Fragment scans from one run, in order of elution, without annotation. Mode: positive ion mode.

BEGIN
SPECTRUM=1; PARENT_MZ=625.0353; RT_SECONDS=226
#质荷比,相对强度
477.9901,4
540.0054,12
622.0287,100
623.0316,18
END

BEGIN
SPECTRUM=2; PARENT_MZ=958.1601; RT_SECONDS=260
#质荷比,相对强度
337.1401,28
338.1461,6
644.0087,100
645.0186,13
END

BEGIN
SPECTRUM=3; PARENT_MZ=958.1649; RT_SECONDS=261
#质荷比,相对强度
288.9183,4
337.1413,24
338.1428,7
644.0110,100
645.0076,13
END

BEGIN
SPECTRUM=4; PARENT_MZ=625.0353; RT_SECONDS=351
#质荷比,相对强度
477.9887,4
540.0060,12
622.0291,100
623.0320,17
END

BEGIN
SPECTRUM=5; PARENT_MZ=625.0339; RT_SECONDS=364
#质荷比,相对强度
477.9890,4
540.0065,12
622.0291,100
623.0322,17
END

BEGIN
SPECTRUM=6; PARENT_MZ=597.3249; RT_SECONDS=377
#质荷比,相对强度
171.1021,7
183.0994,5
211.0928,7
227.1278,7
324.9002,5
388.2430,4
409.2197,32
410.2208,10
437.2121,12
595.3481,28
597.3292,100
END

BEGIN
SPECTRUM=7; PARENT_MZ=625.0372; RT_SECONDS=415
#质荷比,相对强度
477.9896,4
540.0065,12
622.0289,100
623.0314,17
END

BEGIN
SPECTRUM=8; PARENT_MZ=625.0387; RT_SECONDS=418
#质荷比,相对强度
477.9902,4
540.0063,12
622.0294,100
623.0316,18
END

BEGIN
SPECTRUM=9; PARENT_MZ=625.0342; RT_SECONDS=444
#质荷比,相对强度
477.9894,4
540.0060,10
622.0291,100
623.0323,18
END

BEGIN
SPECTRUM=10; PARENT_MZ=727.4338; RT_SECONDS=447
#质荷比,相对强度
727.4352,100
END

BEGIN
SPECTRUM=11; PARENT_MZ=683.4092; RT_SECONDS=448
#质荷比,相对强度
681.3956,4
683.4105,100
END

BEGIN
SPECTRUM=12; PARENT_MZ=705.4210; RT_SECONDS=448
#质荷比,相对强度
304.9036,4
644.0101,11
702.4280,4
705.4221,100
END

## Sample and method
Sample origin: Homo sapiens
MS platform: maXis
Study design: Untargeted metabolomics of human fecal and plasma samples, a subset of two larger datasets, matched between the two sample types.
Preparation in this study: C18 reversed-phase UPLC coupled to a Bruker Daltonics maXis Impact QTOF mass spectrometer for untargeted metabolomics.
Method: C18 RP-UPLC, Bruker maXis Impact
Project: ONR Fecal match - ONR Plasma match
Keywords: human feces, human plasma
Repository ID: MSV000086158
